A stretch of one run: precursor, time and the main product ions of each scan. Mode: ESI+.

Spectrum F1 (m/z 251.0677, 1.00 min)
m/z  intensidade
251.0689  100
249.1127  3
239.0475  3
221.0618  3
219.0218  7
217.0513  2
208.0933  2
201.0052  3
200.0434  3
195.0637  5
188.0688  2
182.9710  4
177.0585  3
166.0835  3
164.1819  3
157.0617  2
148.0502  3
147.0425  6
105.0354  3
103.0404  2
97.9900  3
86.0963  3

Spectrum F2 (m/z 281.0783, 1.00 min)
m/z  intensidade
281.0793  100
277.7337  4
262.0671  5
240.0197  4
209.0715  3
189.7950  4
184.0539  4
175.0278  5
170.9711  4
163.0742  3
155.9904  5
154.9962  4
149.0037  3
147.0373  4
137.0737  5
127.0345  4
120.0803  4
119.0476  3
105.0327  3
102.0527  5
98.9739  3
85.0275  4

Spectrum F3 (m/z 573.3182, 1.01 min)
m/z  intensidade
411.0056  5
409.0807  5
385.0291  5
350.1478  16
349.1411  100
346.2458  16
345.2401  49
328.1652  8
327.1601  34
297.1118  7
285.1194  5
271.0943  6
259.0941  8
258.0326  5
243.1715  25
242.1004  6
239.0739  5
205.0961  7
188.0715  6
143.0684  8
125.0580  22
81.0310  7

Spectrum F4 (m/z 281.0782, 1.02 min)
m/z  intensidade
281.0803  100
274.9225  5
266.9922  5
263.1028  4
261.0250  4
259.0984  4
254.0660  5
234.1259  7
230.0776  4
227.0791  5
225.0928  5
199.9991  4
191.0380  4
183.0758  5
173.0429  4
172.9433  5
170.0603  5
150.0768  6
147.0390  6
134.1006  4
120.0823  5
105.0339  4

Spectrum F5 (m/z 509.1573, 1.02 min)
m/z  intensidade
349.1424  5
300.0927  3
299.0873  23
283.0817  4
282.0818  20
281.0789  100
269.0778  11
252.0692  6
251.0682  49
225.0760  8
185.0438  8

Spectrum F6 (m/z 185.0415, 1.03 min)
m/z  intensidade
185.0414  100
170.0762  5
170.0471  7
165.0678  8
160.9698  6
157.0631  7
155.0119  5
143.0544  6
142.9636  3
142.0872  7
141.9594  7
138.0141  4
134.0237  8
131.0481  7
129.0653  6
118.9462  5
118.0632  7
115.0545  11
114.9555  6
111.0785  6
103.9505  4
97.9662  6

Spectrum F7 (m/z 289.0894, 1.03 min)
m/z  intensidade
289.0894  60
285.0091  21
275.0773  38
272.1241  13
267.0045  31
259.0997  12
251.0662  100
244.1337  15
243.0404  26
230.1202  21
230.0907  17
229.0848  89
216.1022  17
216.0742  11
212.9705  11
202.0879  28
201.1234  10
173.1235  15
156.9808  10
147.0415  13
132.9809  14
86.0954  13

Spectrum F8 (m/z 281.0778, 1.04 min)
m/z  intensidade
281.0779  100
271.0844  3
263.0810  3
259.0780  4
247.0697  6
235.0040  4
234.1198  3
229.0809  3
221.1242  3
220.1739  3
208.1175  3
196.0325  3
189.1595  3
181.1600  3
175.0655  4
151.1481  3
151.0583  3
150.0750  5
136.0768  4
133.0730  4
120.0800  4
104.0674  3

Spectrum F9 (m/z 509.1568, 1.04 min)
m/z  intensidade
401.1085  3
345.2395  5
299.0872  21
283.0855  5
282.0807  21
281.0780  100
269.0753  10
259.0966  4
252.0756  9
251.0681  65
243.1703  3
225.0786  7
185.0388  5

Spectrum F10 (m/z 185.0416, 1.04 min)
m/z  intensidade
185.0425  100
179.0511  7
176.0629  8
163.9382  12
161.0318  9
159.9702  7
159.1115  5
158.9950  6
157.0863  8
157.0638  4
152.0340  9
146.0597  10
143.0212  6
131.0489  7
116.0588  7
113.9686  6
112.0051  9
100.9344  5
98.9629  5
97.9683  5
89.9622  5
84.0800  6

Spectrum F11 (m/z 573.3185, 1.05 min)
m/z  intensidade
409.0698  10
350.1463  9
349.1429  100
346.2404  17
345.2386  89
328.1611  7
327.1575  58
299.1647  8
297.1122  9
271.0901  7
259.0992  31
251.0720  12
243.1700  29
229.0747  7
213.0527  9
205.0959  16
188.0712  27
163.1500  7
147.0437  13
146.0603  19
125.0563  11
81.0297  7

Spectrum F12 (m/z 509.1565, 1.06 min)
m/z  intensidade
345.2415  4
300.0924  4
299.0886  15
282.0808  17
281.0785  100
269.0793  4
252.0722  7
251.0680  51
185.0422  6

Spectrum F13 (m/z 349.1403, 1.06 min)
m/z  intensidade
349.1417  100
347.1315  18
347.0938  7
303.1086  3
291.0908  3
285.1327  3
229.0872  7
228.1338  4
227.1234  3
217.0491  3
203.0375  2
201.1198  5
196.0653  2
190.0850  6
185.0400  6
171.0581  5
164.1188  2
147.0457  5
142.0781  2
136.0739  4
121.0261  16
120.0594  3

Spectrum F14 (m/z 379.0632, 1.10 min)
m/z  intensidade
379.0644  100
377.1292  4
362.0758  3
339.0693  4
313.1394  26
313.0592  3
283.1369  3
259.0971  3
258.0819  5
257.0811  7
234.0304  6
233.0253  43
220.1141  7
218.1161  3
215.0121  6
187.0427  4
177.0548  4
169.0252  12
157.8729  3
151.0399  3
147.0431  29
105.0316  3

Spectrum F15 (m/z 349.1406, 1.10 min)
m/z  intensidade
349.1410  100
347.1319  32
347.0973  25
327.0279  3
315.0909  3
285.1236  3
285.0460  4
259.0987  6
234.9747  3
219.1305  3
207.0731  3
200.1063  3
188.0668  3
171.0624  3
162.1380  3
160.0713  5
147.0424  5
134.0623  4
121.0278  19
105.0311  4
91.0520  5
86.0975  5

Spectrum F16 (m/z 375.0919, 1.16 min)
m/z  intensidade
375.0905  6
289.0565  4
233.0240  9
163.0385  6
147.0433  41
128.0418  9
127.0388  100
119.0479  8
116.0704  4
86.0959  4

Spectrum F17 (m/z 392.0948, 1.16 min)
m/z  intensidade
392.0966  100
390.0876  8
349.1453  10
346.0852  8
308.1687  21
241.0502  12
234.1127  36
234.0747  54
232.0980  16
230.0397  18
190.0856  10
189.0807  10
188.0695  10
187.1395  9
175.0587  16
169.0592  8
147.0455  17
146.1165  11
146.0587  9
127.0374  23
105.0318  10
86.0943  12

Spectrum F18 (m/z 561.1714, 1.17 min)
m/z  intensidade
234.0780  4
206.0986  10
205.0970  81
189.0722  15
188.0702  100
159.0923  5
147.0619  6
146.0589  20
144.0798  8
142.0647  3
132.0798  5
118.0634  7

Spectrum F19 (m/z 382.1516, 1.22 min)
m/z  intensidade
382.1496  99
380.1686  31
380.0648  11
362.2555  4
314.1505  3
313.1425  15
252.0733  23
233.0262  3
222.0762  7
221.1004  16
220.1145  72
220.0966  100
218.1190  10
218.0799  3
203.0916  6
202.0848  52
162.0766  3
148.0485  4
147.0433  4
127.0388  3
90.0541  9
85.0294  3

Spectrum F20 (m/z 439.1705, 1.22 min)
m/z  intensidade
439.1716  100
408.1247  7
395.1855  11
289.0553  6
280.1202  4
230.0957  5
211.0735  4
206.0990  4
205.0958  15
202.0879  9
193.0489  4
192.0646  9
191.1141  10
188.0701  22
161.0788  10
160.0744  74
148.0748  21
147.0414  4
146.0579  7
144.0827  5
127.0358  7
118.0629  5

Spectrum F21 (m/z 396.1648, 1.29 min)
m/z  intensidade
396.1657  69
394.1500  5
235.1150  14
234.1120  100
232.0958  9
216.1024  6
190.0856  21
189.0764  8
175.0614  9

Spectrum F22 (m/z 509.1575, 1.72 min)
m/z  intensidade
507.2631  7
507.2206  7
488.1963  6
299.0867  23
282.0824  15
281.0784  100
260.0981  7
259.0940  10
252.0733  13
251.1257  8
251.0670  65
229.0836  18
209.0768  6
207.0621  11
185.1556  9
177.0524  6
175.0373  9
150.0884  6
147.0444  6
116.0714  6
97.0277  6
86.0974  7

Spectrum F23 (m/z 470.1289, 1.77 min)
m/z  intensidade
470.1313  33
468.1831  5
467.1817  17
384.1277  7
289.0521  4
229.0856  5
223.0791  16
222.0760  100
208.0538  7
207.0518  37
176.0709  4
160.0739  5

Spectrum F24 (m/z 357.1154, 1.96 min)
m/z  intensidade
357.1161  100
355.1380  3
314.1230  4
313.1209  7
249.0666  3
228.1358  5
219.1732  3
208.0716  4
203.0426  3
200.1414  3
194.0506  11
193.0481  39
192.0654  4
180.0624  4
178.0244  3
157.0992  3
144.1011  3
130.0866  3
119.0467  7
97.0277  3
91.0568  3
84.9584  3

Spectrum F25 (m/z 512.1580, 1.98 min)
m/z  intensidade
510.1938  5
509.1843  5
391.1369  11
282.0824  10
281.0798  34
263.1020  3
259.0969  9
252.0680  4
251.1251  3
251.0692  21
230.0899  17
229.0858  100
219.0636  4
208.0598  10
201.0536  5
189.0514  3
187.0721  5
187.0359  8
175.0386  16
159.0400  4

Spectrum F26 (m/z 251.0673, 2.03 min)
m/z  intensidade
251.0671  100
249.1842  7
238.0707  7
234.0920  7
229.1095  6
201.0175  9
195.0616  11
193.1303  7
193.0070  6
190.1039  9
189.0887  9
188.0865  8
182.1078  9
164.0721  8
163.0780  15
162.0533  7
147.0439  13
121.0620  6
109.0203  6
95.0851  6
79.0527  7
78.0039  8

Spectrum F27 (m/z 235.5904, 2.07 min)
m/z  intensidade
231.0984  4
230.0958  40
211.0740  7
204.0728  12
203.0698  100
187.1091  3
187.0381  12
186.1053  28
185.0991  9
183.0806  5
175.0383  31
147.0444  4
128.0330  5
127.0318  46

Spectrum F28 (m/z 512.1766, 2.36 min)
m/z  intensidade
247.1331  5
207.0844  11
206.0803  100
203.0683  3
191.0573  24

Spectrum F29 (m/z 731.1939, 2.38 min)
m/z  intensidade
368.1007  5
367.1029  17
366.1005  90
245.0797  15
204.0736  10
203.0698  100
187.0374  10
175.0381  9

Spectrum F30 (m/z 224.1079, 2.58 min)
m/z  intensidade
224.1084  29
207.1388  5
152.1086  13
135.0630  10
134.0594  100
122.0670  16
121.1010  3
121.0641  88
116.0464  9
106.0629  5
105.0327  88
93.0689  4
77.0381  4

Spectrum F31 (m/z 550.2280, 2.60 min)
m/z  intensidade
343.0778  5
243.1215  9
242.1170  52
225.1099  16
224.1067  100
213.0901  4
207.0612  6
203.0690  5
177.0508  5
105.0329  25

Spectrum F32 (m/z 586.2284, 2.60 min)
m/z  intensidade
586.2285  100
382.1773  5
381.1734  23
380.1700  95
336.1428  8
329.0440  29
327.1585  13
259.0954  5
239.0723  5
224.1057  5
219.1232  8
218.1162  45
208.0659  7
207.0647  32
203.0703  4
200.1062  9
175.0387  17
174.0900  12
147.0452  12
142.0844  9
127.0380  5
119.0491  6

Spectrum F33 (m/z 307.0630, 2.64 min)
m/z  intensidade
307.0640  61
290.0533  29
289.0540  76
262.0681  14
261.0551  100
255.0608  21
246.0403  40
243.0632  12
227.0718  21
219.0135  23
215.0670  12
203.0691  20
201.0546  84
190.0558  23
189.0543  42
186.0373  15
173.0603  32
147.0414  62
143.0483  12
131.0499  21
117.0696  20
113.0053  22

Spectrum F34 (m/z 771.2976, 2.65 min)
m/z  intensidade
771.2994  100
768.2790  3
548.1989  4
531.1920  5
530.1858  13
513.1901  5
512.1752  11
494.1675  8
476.1604  4
366.0979  4
234.1123  9
225.1087  12
224.1064  42
207.0616  5
203.0679  7
180.1019  5
177.0553  5
138.0899  4
127.0388  8
122.0627  5
121.0639  23
105.0329  23

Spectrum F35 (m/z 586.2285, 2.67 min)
m/z  intensidade
586.2283  100
583.2693  6
381.1728  21
380.1707  80
327.1578  19
290.1378  9
285.0769  6
274.0792  5
273.0730  7
266.1396  5
259.0969  10
219.1209  9
218.1168  45
207.0656  44
203.0679  14
200.1029  5
176.0427  7
175.0375  25
174.0911  11
148.0487  5
147.0431  13
119.0487  10

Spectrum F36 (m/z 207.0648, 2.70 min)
m/z  intensidade
207.0656  100
179.0692  6
176.0404  9
175.0387  91
157.0381  4
149.0233  4
148.0480  3
147.0443  36
135.0436  4
132.0197  7
120.0520  6
119.0477  38
91.0531  14

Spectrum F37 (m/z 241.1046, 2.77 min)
m/z  intensidade
241.1043  100
239.0894  4
233.0328  4
228.0765  3
213.0532  3
211.0777  4
209.1236  4
203.0752  10
201.0556  16
200.0716  4
190.0598  6
189.0541  9
187.0417  4
175.0433  6
162.0544  6
159.0428  5
153.0669  3
148.1250  4
135.0670  4
135.0448  3
131.0485  10
121.0985  3

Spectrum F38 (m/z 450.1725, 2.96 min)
m/z  intensidade
450.1733  100
434.1844  3
430.2074  3
368.1725  3
317.0654  6
290.1396  8
289.1232  14
288.1197  60
272.1276  12
233.0921  2
229.0871  4
207.0647  6
206.0824  13
202.0869  2
191.0583  3
171.0801  2
153.0536  3
145.0605  3
135.0455  5
134.0617  3
121.0610  3
113.0203  15

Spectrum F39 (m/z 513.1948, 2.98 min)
m/z  intensidade
513.1951  100
511.2857  8
469.2227  10
468.1642  15
428.1640  19
427.1575  64
426.1536  7
409.1460  15
282.0826  14
281.0766  12
273.0718  8
264.1006  12
259.0957  31
252.0678  7
251.0692  7
245.0794  12
227.0696  7
205.0459  8
201.1605  9
194.0976  9
177.0517  8
175.0390  8

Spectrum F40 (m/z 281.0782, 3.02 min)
m/z  intensidade
281.0805  100
279.2443  7
265.0790  10
261.0428  8
241.1436  6
232.1134  6
228.0627  18
205.1235  7
203.0678  7
198.1326  10
195.0672  8
193.0512  7
180.0408  7
163.0712  8
161.0654  12
151.1488  7
144.0790  16
143.0460  8
122.0417  7
109.1032  7
107.0840  7
97.0292  9

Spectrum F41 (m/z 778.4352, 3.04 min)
m/z  intensidade
778.4372  100
776.2999  7
775.2986  10
774.2938  8
761.4023  4
459.1225  4
370.0737  4
357.1359  5
334.1859  4
306.1849  5
237.1334  7
224.1115  4
214.0970  6
213.0902  15
212.1396  4
207.0647  7
198.0655  4
195.0807  6
185.0971  3
177.0540  5
152.1071  8
130.0627  4

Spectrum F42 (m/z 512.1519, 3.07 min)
m/z  intensidade
512.1537  100
470.1656  2
469.1644  9
468.1615  24
460.1274  2
427.1552  5
426.1528  22
408.1398  1
289.0516  6
283.0620  2
282.0830  3
281.0786  10
269.0793  2
265.1022  4
264.0988  15
259.0929  3
252.0672  1
251.0679  6
245.0650  6
224.1050  4
145.0988  1
105.0312  2

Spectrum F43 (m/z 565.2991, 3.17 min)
m/z  intensidade
562.2167  11
445.2566  13
427.2570  11
423.1712  12
394.1593  9
319.0935  11
316.1566  9
313.0643  9
274.1451  18
261.1134  10
256.1314  100
226.0866  12
224.1050  22
208.0661  9
207.0617  31
197.1275  9
185.0969  11
175.0392  22
161.1333  11
159.1141  9
145.0994  9
107.0832  14

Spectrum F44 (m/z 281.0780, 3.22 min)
m/z  intensidade
281.0803  100
253.7565  12
231.0822  17
229.0338  17
220.0650  15
213.1107  16
210.0586  16
203.1870  11
203.0659  12
199.1455  16
192.1381  17
178.0762  15
175.0303  12
159.0009  13
155.0882  12
144.0891  16
139.0571  14
137.1306  16
135.0789  14
109.0989  14
85.0514  13
85.0237  12

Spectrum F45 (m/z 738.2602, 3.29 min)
m/z  intensidade
375.0911  4
243.1204  9
242.1168  45
225.1100  18
224.1069  100
127.0390  3
106.0356  3
105.0326  31

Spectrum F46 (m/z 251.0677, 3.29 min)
m/z  intensidade
251.0668  100
249.1253  11
231.0521  14
226.1965  12
217.1240  13
215.1027  11
193.1139  9
191.1086  20
184.0866  23
178.0475  9
177.0074  10
176.0744  9
172.0880  12
168.0988  9
163.1167  15
162.0200  16
146.0889  11
132.0505  12
121.1013  12
121.0319  13
93.0685  14
83.0322  11

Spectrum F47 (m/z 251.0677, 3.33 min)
m/z  intensidade
251.0693  100
245.0615  15
242.0556  13
233.1221  13
233.0853  13
202.0555  11
197.1257  12
185.1285  15
184.0812  10
176.1063  13
169.0865  12
168.0792  12
162.0950  21
159.1163  15
151.1488  18
147.0403  15
137.1282  16
133.1043  10
129.0715  12
128.0441  15
100.9897  10
87.0047  11

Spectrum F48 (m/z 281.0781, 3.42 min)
m/z  intensidade
281.0789  100
279.0621  6
265.1432  6
264.1125  6
263.2190  11
254.1631  7
253.0903  7
243.2164  6
237.0226  7
225.0970  8
223.0914  8
207.0702  8
203.1801  15
189.0544  6
184.0744  6
144.0859  10
131.0487  12
121.0288  9
120.0782  6
120.0425  14
115.0784  6
112.9923  7

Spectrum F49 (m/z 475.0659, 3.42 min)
m/z  intensidade
475.0668  100
473.2079  4
473.1513  10
472.1596  24
371.0552  14
313.1465  5
311.1108  9
310.1052  15
285.0698  5
267.0621  19
251.0686  16
245.1142  5
230.0903  6
229.0860  22
228.0669  4
219.1367  7
217.1185  13
203.0696  25
176.0411  4
175.0367  8
163.0393  6
147.0439  14

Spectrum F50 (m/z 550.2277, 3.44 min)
m/z  intensidade
550.2323  4
287.0753  3
245.1338  20
244.1331  100
207.0637  4
189.0741  9
188.0697  58
134.0586  5

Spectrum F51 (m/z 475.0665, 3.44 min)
m/z  intensidade
475.0669  100
473.1497  4
472.1460  9
389.0686  4
371.0573  5
343.0594  8
310.1066  6
285.0691  4
268.0642  5
267.0620  32
251.0665  5
245.0829  4
230.0848  3
229.0858  16
217.1249  3
204.0738  5
203.0684  21
187.0370  4
176.0456  3
175.0385  11
147.0428  6
127.0006  3

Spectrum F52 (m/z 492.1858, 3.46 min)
m/z  intensidade
490.1406  4
368.1650  4
265.0834  4
246.1371  3
246.0853  3
245.1362  21
245.0798  37
244.1335  100
244.0613  20
242.0786  18
233.1154  4
229.0869  6
203.0714  4
190.0836  4
189.0718  9
188.0703  96
183.1121  6
177.0534  25
175.0374  5
145.0272  9
135.1169  3
134.0575  7

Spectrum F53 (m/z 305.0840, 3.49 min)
m/z  intensidade
305.0823  8
287.0737  12
276.1096  5
255.1001  7
253.0867  4
244.1046  22
243.1017  100
235.0448  6
213.0553  3
203.0705  6
201.0526  10
199.0383  3
189.0537  37
187.0397  5
175.0384  10
173.0582  5
159.0426  6
131.0483  11
103.0194  4
99.0441  4

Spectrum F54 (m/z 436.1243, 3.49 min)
m/z  intensidade
436.1223  41
275.0751  17
274.0713  100
251.0615  4
231.0498  6
212.0673  7
205.0873  3
190.0870  17

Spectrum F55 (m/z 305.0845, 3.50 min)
m/z  intensidade
305.0809  4
287.0739  9
255.1036  5
253.0841  5
244.1053  16
243.1020  100
235.0399  4
203.0677  3
201.0537  10
199.0389  3
190.0539  4
189.0539  34
187.0382  8
175.0369  9
173.0594  4
159.0402  6
131.0491  11
103.0222  7

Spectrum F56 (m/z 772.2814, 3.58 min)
m/z  intensidade
754.4012  6
753.3939  17
714.3850  14
674.3672  13
500.2463  6
379.1627  8
376.6654  15
360.1881  9
243.1209  8
242.1165  37
225.1101  14
224.1056  100
207.0641  30
197.1277  23
175.0369  8
169.1326  27
146.0923  10
136.0759  8
134.0590  11
127.0396  13
106.0340  7
105.0325  32

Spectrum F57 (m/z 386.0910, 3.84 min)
m/z  intensidade
319.0490  7
283.0279  3
274.0655  7
273.0589  59
272.0365  4
265.0572  6
264.0540  100
246.0828  4
244.0462  5
213.0515  3
212.0440  4
184.0515  3
151.0248  4

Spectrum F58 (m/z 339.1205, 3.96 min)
m/z  intensidade
339.1213  100
324.1269  2
322.1053  1
321.1651  1
321.1106  9
321.0285  2
311.0948  2
298.0939  1
282.1039  2
277.1393  1
246.1041  1
244.1096  2
227.0819  1
222.0905  1
212.0738  1
189.0861  1
189.0521  2
177.0547  1
161.0928  2
127.0345  1
123.1089  1
99.0475  1

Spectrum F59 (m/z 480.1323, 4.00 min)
m/z  intensidade
480.1339  13
304.1018  4
273.1300  22
272.1284  100
254.1171  4
251.0702  6
245.1332  4
244.1328  14
240.1004  3
239.0928  6
202.0844  25
190.0875  4
173.0786  4
172.0751  11
144.0811  3
115.0199  3

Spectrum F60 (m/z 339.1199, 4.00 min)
m/z  intensidade
339.1223  100
337.1676  11
332.2073  8
328.6839  8
323.1262  8
314.0656  8
302.1787  12
279.0986  11
259.0449  8
201.1694  12
199.0862  8
196.1092  8
189.1744  9
189.0917  8
177.0535  10
173.0853  8
172.0766  14
165.0503  8
159.0517  8
153.0534  10
136.1061  8
134.0536  8

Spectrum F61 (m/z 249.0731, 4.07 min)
m/z  intensidade
249.0751  100
247.1257  6
234.0561  4
228.0413  3
215.0934  6
214.1142  4
205.0324  4
195.0556  5
194.0051  4
188.0453  5
185.0556  7
180.0783  5
163.0113  4
159.0735  4
159.0315  4
154.0549  4
148.0247  6
143.0520  5
142.0673  5
116.0586  6
94.0056  8
87.0084  4

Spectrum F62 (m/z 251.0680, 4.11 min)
m/z  intensidade
251.0719  100
232.0961  9
221.0739  7
209.0615  13
204.0157  11
200.1105  7
195.0663  10
193.0860  8
192.0781  18
191.1402  12
188.9732  8
179.1324  11
179.0701  12
171.0770  7
166.0878  11
161.1287  8
160.1076  7
120.0824  11
120.0517  10
111.9438  13
106.0680  15
93.0663  9

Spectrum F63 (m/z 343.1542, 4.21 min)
m/z  intensidade
343.1550  100
325.1433  4
314.1507  8
313.1400  29
313.1019  6
299.1234  6
295.0950  11
286.1113  7
285.1109  22
284.1014  6
283.0950  13
281.1080  4
271.0914  4
267.0995  6
255.1041  4
253.0817  6
243.1727  6
239.0692  11
230.0822  7
229.0469  5
201.0506  5
81.0298  6

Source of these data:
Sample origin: Citrus sinensis
Mass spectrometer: maXis 4G
Preparation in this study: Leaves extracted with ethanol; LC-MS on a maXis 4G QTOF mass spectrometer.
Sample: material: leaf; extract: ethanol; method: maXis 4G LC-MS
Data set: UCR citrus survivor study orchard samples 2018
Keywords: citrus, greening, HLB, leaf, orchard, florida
